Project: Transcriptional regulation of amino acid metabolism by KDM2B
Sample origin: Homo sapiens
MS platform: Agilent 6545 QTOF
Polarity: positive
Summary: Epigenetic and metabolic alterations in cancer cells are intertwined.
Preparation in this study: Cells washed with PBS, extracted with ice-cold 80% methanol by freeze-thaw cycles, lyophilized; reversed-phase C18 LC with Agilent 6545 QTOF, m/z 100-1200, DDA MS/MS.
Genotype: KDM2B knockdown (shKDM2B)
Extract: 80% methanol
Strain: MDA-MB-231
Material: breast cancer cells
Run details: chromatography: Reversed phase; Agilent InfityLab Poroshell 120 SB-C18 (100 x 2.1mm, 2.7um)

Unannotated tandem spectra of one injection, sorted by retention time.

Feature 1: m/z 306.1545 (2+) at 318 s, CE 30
strong (>30%): 120.081 129.102 166.087
medium (5-30%): 60.045 65.386 72.874 78.068 84.081 85.364 121.085 127.039 143.325 145.050 185.081 203.104 209.617 215.264 216.135

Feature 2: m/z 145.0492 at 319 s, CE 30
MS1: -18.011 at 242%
strong (>30%): 84.960 86.097 99.044

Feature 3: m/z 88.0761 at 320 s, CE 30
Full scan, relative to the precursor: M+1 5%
strong (>30%): 88.076
medium (5-30%): 70.066
weak (<5%): 56.050 68.050 69.071 72.999

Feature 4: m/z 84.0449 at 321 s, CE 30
strong (>30%): 84.045
medium (5-30%): 56.050
weak (<5%): 55.055 56.966 71.952

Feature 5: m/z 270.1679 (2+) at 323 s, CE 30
strong (>30%): 70.066 127.087 241.659 385.255
medium (5-30%): 69.071 71.086 71.401 74.061 83.086 85.102 97.102 103.039 116.071 136.062 137.066 207.121 288.201 386.260

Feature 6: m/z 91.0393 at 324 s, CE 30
strong (>30%): 72.082
medium (5-30%): 59.031 70.066 73.046 77.042
weak (<5%): 56.050

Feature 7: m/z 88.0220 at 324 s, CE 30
strong (>30%): 70.066
medium (5-30%): 69.071 72.999
weak (<5%): 56.050 68.050

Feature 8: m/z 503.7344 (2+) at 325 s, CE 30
strong (>30%): 136.076
medium (5-30%): 129.102 137.080 226.118 299.140 477.245
weak (<5%): 84.081 104.419 119.050 213.123 243.145 278.112 300.143 388.196 459.231 495.251 663.309 680.335

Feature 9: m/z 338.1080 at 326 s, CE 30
strong (>30%): 61.012 203.054
medium (5-30%): 103.022 127.057 136.062 175.059 202.059 204.038
weak (<5%): 72.081 75.027 120.081 126.059 140.039 155.051 166.087 238.076 321.083 338.107

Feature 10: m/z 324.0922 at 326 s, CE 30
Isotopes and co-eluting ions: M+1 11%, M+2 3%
strong (>30%): 189.038
medium (5-30%): 61.012 103.021 136.062 188.041 324.096
weak (<5%): 75.027 86.097 113.041 121.013 141.036 161.044 190.041 238.076

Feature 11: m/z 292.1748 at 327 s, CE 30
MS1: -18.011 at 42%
strong (>30%): 54.912 58.066 93.887 136.076 149.023 151.057 165.055 182.082 247.109 248.898
medium (5-30%): 89.939 121.892

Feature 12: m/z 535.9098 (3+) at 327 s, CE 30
strong (>30%): 133.061 188.073 233.097
medium (5-30%): 118.127 121.101 127.386 149.243 224.773 232.131 252.094 421.097 542.772 599.280 857.422 1097.498

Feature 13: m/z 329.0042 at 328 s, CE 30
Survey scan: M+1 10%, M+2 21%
strong (>30%): 98.984
medium (5-30%): 136.062 174.993
weak (<5%): 80.107 143.017 176.990 296.081

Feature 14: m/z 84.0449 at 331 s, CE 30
strong (>30%): 84.045
medium (5-30%): 56.050
weak (<5%): 55.055

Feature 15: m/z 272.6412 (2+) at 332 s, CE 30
strong (>30%): 84.081 120.081 129.102 136.076
medium (5-30%): 72.185 91.055 101.107 119.050 137.080 147.045 161.097 166.087 216.132 253.118 258.903 335.208 381.214
weak (<5%): 230.908

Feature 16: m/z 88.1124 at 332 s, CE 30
strong (>30%): 70.066
medium (5-30%): 72.999
weak (<5%): 56.050 68.050 69.071 71.069 72.045

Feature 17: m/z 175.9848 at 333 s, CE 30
strong (>30%): 88.022 130.033
medium (5-30%): 114.957 115.965 116.972 117.980 131.036 132.967
weak (<5%): 74.938 84.960 86.007 89.025 90.018 94.066 132.028 143.959 161.008 161.969

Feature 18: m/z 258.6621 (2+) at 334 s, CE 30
strong (>30%): 120.081 235.659 258.662 369.252
medium (5-30%): 71.050 84.081 114.092 121.085 153.613 166.087 236.161 240.170 241.154 250.150 306.215 334.214 351.239 370.251

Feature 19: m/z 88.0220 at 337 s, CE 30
strong (>30%): 70.066
medium (5-30%): 69.071 72.999
weak (<5%): 56.051 68.050

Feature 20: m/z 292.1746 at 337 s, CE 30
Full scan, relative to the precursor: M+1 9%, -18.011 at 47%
strong (>30%): 50.003 69.002 71.878 149.023 206.890 234.882 247.179

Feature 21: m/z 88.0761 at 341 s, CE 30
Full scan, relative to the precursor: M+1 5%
strong (>30%): 88.076
medium (5-30%): 70.066
weak (<5%): 56.050 68.050 69.071 72.999

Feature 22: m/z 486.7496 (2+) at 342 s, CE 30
strong (>30%): 72.082 173.092 339.705 470.271 607.333
medium (5-30%): 69.730 86.097 102.055 201.087 203.103 249.091 267.101 304.163 353.703 404.231 608.327 678.408 706.393

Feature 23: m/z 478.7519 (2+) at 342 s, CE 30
strong (>30%): 72.082 104.053 607.335
medium (5-30%): 70.066 70.250 120.066 173.092 290.174 304.173 339.704 340.205 353.705 470.273 579.338 608.332 678.404 706.390 707.406

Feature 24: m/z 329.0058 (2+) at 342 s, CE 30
strong (>30%): 98.985
medium (5-30%): 72.082 102.055 174.993 176.991
weak (<5%): 56.050 58.066 78.660 88.233 116.994 159.175 173.092 284.734 290.714 304.188 356.433 359.704 362.948

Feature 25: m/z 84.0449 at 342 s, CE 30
strong (>30%): 84.045
medium (5-30%): 56.050
weak (<5%): 55.055 71.952

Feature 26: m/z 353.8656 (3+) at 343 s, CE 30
strong (>30%): 86.097 110.072 120.081 136.076 303.700 433.760
medium (5-30%): 166.087 233.127 249.170 289.510 295.189 317.700 366.223 377.221 434.264 455.308 497.330 617.364

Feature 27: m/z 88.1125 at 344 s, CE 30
strong (>30%): 70.066
medium (5-30%): 72.999
weak (<5%): 56.050 68.050 69.071 71.069 72.045

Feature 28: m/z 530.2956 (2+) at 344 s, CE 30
strong (>30%): 86.097 233.128 456.759 457.268 530.291 617.367
medium (5-30%): 110.072 261.121 309.185 357.713 425.241 425.749 455.308 480.305 521.778 589.373 618.369 929.460

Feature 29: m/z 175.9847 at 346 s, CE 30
strong (>30%): 88.022 130.033
medium (5-30%): 114.957 115.964 116.972 117.980 131.036 132.967 161.009
weak (<5%): 74.938 84.960 86.006 89.025 90.018 94.066 143.958 161.971 175.987

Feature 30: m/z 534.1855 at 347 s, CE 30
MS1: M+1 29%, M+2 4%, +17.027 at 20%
strong (>30%): 70.066 190.053 230.114
medium (5-30%): 56.051 98.061 133.060 185.092 213.087 268.093 305.080 310.105 327.132 345.143
weak (<5%): 74.934 87.056 162.059 241.083 381.367

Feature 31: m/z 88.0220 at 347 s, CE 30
strong (>30%): 70.066
medium (5-30%): 69.071 72.999
weak (<5%): 56.050 68.050

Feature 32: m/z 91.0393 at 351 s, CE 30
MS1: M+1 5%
strong (>30%): 72.082
medium (5-30%): 59.031 70.066 73.046
weak (<5%): 64.939 65.039 77.041

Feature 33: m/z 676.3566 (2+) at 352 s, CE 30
strong (>30%): 186.124 214.118
medium (5-30%): 129.102 141.102 169.098 187.127 215.123 327.205 823.373 911.476 919.436 936.465 1008.477 1025.526 1026.515 1138.613
weak (<5%): 203.140 1139.568

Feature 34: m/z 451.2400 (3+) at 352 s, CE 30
strong (>30%): 186.124
medium (5-30%): 110.072 127.087 129.102 141.102 169.097 214.118 402.708 426.024 643.387 709.338 864.105 958.391

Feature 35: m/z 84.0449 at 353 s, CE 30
strong (>30%): 84.045
medium (5-30%): 56.050
weak (<5%): 55.055 56.966 71.953

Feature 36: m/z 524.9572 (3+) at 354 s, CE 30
strong (>30%): 152.056 187.145
medium (5-30%): 129.103 171.113 175.118 188.149 215.138 303.214 560.325 580.822 679.881 680.369 689.361 903.490 904.496 1032.532 1033.538 1160.616

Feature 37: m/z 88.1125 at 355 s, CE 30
strong (>30%): 70.066
medium (5-30%): 72.999
weak (<5%): 56.050 68.050 69.071 71.069 72.045

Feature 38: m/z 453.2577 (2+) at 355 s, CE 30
strong (>30%): 120.081 129.102 226.153
medium (5-30%): 70.066 70.234 84.081 121.085 191.118 219.113 227.157 327.205 345.215 414.232 561.308
weak (<5%): 74.061 136.062 213.123 244.129

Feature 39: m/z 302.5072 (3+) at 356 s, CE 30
strong (>30%): 120.081 129.102
medium (5-30%): 70.066 70.251 72.082 74.061 84.081 86.097 88.076 221.946 226.157 244.129 345.211 770.471
weak (<5%): 121.085 130.107 346.217 390.148

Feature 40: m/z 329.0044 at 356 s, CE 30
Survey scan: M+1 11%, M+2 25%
strong (>30%): 98.984
medium (5-30%): 174.992
weak (<5%): 61.015 68.975 86.097 87.044 106.051 116.996 124.886 176.988 197.128 224.936 234.038

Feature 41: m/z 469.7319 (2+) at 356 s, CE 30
strong (>30%): 120.081 165.103
medium (5-30%): 70.066 84.081 86.097 121.085 129.102 202.084 216.135 259.108 413.250 532.230 663.325 825.482
weak (<5%): 242.080 400.183 413.753 643.263

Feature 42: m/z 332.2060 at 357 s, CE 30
strong (>30%): 72.082 98.985 130.066 188.073 270.124 315.147
medium (5-30%): 53.959 69.988 84.045 86.098 187.091 215.102 233.117

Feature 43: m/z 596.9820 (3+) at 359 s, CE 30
strong (>30%): 136.061 187.145
medium (5-30%): 129.102 215.138 391.195 519.288 525.608 525.940 688.863 730.382 739.376 739.891 787.900 788.404 905.425 1119.550 1248.614 1249.619

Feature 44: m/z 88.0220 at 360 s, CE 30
strong (>30%): 70.066
medium (5-30%): 69.071 72.999
weak (<5%): 56.050 68.050

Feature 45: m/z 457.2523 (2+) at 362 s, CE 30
strong (>30%): 86.097 183.114 201.122 315.169
medium (5-30%): 70.066 70.636 72.082 102.055 129.102 211.108 226.118 229.118 240.134 298.139 443.257 554.286 572.303 685.396

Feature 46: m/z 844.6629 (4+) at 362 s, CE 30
strong (>30%): 243.134 657.818 919.462 953.485 953.792 1007.475 1007.839 1008.142 1008.507 1040.505 1045.169 1045.842 1046.516 1071.519 1128.521 1129.025 1129.528 1193.083

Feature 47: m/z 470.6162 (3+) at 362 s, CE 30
strong (>30%): 129.102 157.134 182.082 187.144
medium (5-30%): 136.076 165.055 185.128 215.141 242.184 247.766 269.112 283.526 403.829 648.870 883.481 959.941 1075.289 1102.168

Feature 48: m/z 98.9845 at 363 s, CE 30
strong (>30%): 98.985
weak (<5%): 55.055 69.034 70.066 71.050 72.045 81.071 82.029 83.086

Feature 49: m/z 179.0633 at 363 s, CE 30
strong (>30%): 105.034 179.063
weak (<5%): 88.022 116.952 117.959 118.968 119.975 120.081 147.966

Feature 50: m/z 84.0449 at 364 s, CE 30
strong (>30%): 84.045
medium (5-30%): 56.050
weak (<5%): 55.055 71.952

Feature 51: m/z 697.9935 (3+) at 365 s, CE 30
strong (>30%): 157.096 209.557 226.885 266.123 290.179 368.286 493.250 499.830 575.312 607.347 663.358 762.421 763.420 823.349 889.388 914.354 1225.506 1860.619

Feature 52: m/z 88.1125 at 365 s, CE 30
strong (>30%): 70.066
medium (5-30%): 72.999
weak (<5%): 56.051 68.050 69.071 72.045

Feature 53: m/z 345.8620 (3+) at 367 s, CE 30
strong (>30%): 86.097 110.072 129.102 354.184 570.305 707.371
medium (5-30%): 72.082 72.249 84.081 120.081 145.947 201.123 229.118 231.125 354.685 656.157 708.371 761.065

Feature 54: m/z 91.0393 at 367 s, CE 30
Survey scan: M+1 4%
strong (>30%): 72.082 91.039
medium (5-30%): 59.031 70.066 73.046 77.041

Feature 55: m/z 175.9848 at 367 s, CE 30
strong (>30%): 88.022 130.033
medium (5-30%): 84.961 114.957 115.964 116.973 117.980 131.036 132.967 161.009
weak (<5%): 74.938 86.007 89.026 90.018 94.066 98.960 143.959 161.971

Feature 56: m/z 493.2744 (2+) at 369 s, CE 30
strong (>30%): 427.731 436.731 437.233 493.273
medium (5-30%): 70.066 86.097 102.055 197.128 215.139 321.690 372.212 391.731 428.228 428.748 484.273 595.293 613.311 726.395

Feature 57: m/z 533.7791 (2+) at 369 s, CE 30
strong (>30%): 84.081 136.076 182.082
medium (5-30%): 74.061 87.056 129.102 141.066 165.055 212.103 216.098 262.073 279.096 315.163 443.263 514.330 542.331 613.368 670.381

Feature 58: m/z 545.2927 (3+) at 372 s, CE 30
strong (>30%): 129.102 132.102 159.092 170.059 233.151 298.155
medium (5-30%): 125.428 134.841 156.298 215.141 239.455 258.520 270.158 328.161 427.111 448.061 613.181

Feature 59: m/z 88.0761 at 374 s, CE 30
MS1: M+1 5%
strong (>30%): 88.076
medium (5-30%): 70.066
weak (<5%): 56.050 69.071 72.999

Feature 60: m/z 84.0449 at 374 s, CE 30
strong (>30%): 84.045
medium (5-30%): 55.055 56.050
weak (<5%): 57.034 71.953

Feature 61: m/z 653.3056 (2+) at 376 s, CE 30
strong (>30%): 148.060 245.076 263.089 686.371 815.414 916.464 944.457 945.449 1015.543
medium (5-30%): 102.055 130.049 185.057 215.102 217.082 687.378 917.466 1016.525 1043.519

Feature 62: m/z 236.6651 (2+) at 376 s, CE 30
strong (>30%): 86.097 246.157 359.239
medium (5-30%): 69.071 87.100 211.119 360.243
weak (<5%): 57.071 113.096 155.106 159.064 190.070 228.148 247.160 271.176 288.201 300.197 342.213

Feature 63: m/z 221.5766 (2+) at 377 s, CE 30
strong (>30%): 130.051 148.051 295.093
medium (5-30%): 84.045 102.055 120.045 148.551 161.097 176.056 296.096 313.104
weak (<5%): 58.066 83.086 131.054 177.127 178.124 203.060 204.140

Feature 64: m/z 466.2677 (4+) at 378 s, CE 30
strong (>30%): 129.103 695.894
medium (5-30%): 130.087 147.113 200.139 478.930 530.638 539.643 539.976 637.362 672.890 673.387 686.878 687.391 696.383 708.407 709.373 731.920

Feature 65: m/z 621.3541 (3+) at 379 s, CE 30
strong (>30%): 129.103 695.889 696.396 759.946 760.445 795.462 795.952
medium (5-30%): 130.086 155.119 344.197 578.664 621.355 631.843 731.413 731.901 760.945 787.439 796.465

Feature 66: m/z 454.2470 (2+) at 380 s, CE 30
strong (>30%): 86.097 136.076
medium (5-30%): 69.071 84.081 129.102 204.134 242.187 244.093 249.158 278.112 315.131 317.216 407.160 478.195 631.347 794.401
weak (<5%): 388.252 461.167

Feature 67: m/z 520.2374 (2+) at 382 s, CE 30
strong (>30%): 86.097 136.076 177.086
medium (5-30%): 84.081 90.056 129.102 131.082 159.078 201.123 226.118 244.129 353.144 361.660 462.166 490.158 705.288 733.274 750.307

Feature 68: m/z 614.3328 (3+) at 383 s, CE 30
strong (>30%): 571.818 684.900 685.413
medium (5-30%): 136.061 199.181 231.061 248.088 570.849 572.327 628.362 628.856 676.397 685.906 741.938 783.472 797.446 797.959 798.473

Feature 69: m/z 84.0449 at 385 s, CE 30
strong (>30%): 84.045
medium (5-30%): 56.050
weak (<5%): 55.055 56.966 71.952

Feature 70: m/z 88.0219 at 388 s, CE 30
strong (>30%): 70.066
medium (5-30%): 69.071 72.999
weak (<5%): 56.050 68.050

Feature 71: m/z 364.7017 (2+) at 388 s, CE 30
strong (>30%): 70.066 116.071 613.327
medium (5-30%): 120.081 152.057 235.659 240.651 271.180 271.685 284.170 307.173 316.174 351.238 470.311 541.346 542.353 614.335 631.349

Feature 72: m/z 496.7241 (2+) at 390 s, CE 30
strong (>30%): 70.066 84.045 101.072 120.081 166.087
medium (5-30%): 71.591 86.097 181.066 212.103 216.099 250.394 276.135 277.116 359.000 406.661 616.275 881.293 888.157

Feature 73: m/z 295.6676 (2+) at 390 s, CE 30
strong (>30%): 86.097 129.102
medium (5-30%): 84.081 186.123 218.867 226.894 236.878 250.895 254.888 268.903 333.190 477.246
weak (<5%): 87.101 130.106 208.882 273.156 281.912 291.166

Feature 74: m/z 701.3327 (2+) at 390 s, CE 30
strong (>30%): 133.060 232.131 585.298 698.379 813.408 985.469 1042.499 1142.548 1170.524 1171.547
medium (5-30%): 101.072 173.056 186.087 586.308 814.420 870.433 986.469 1143.540
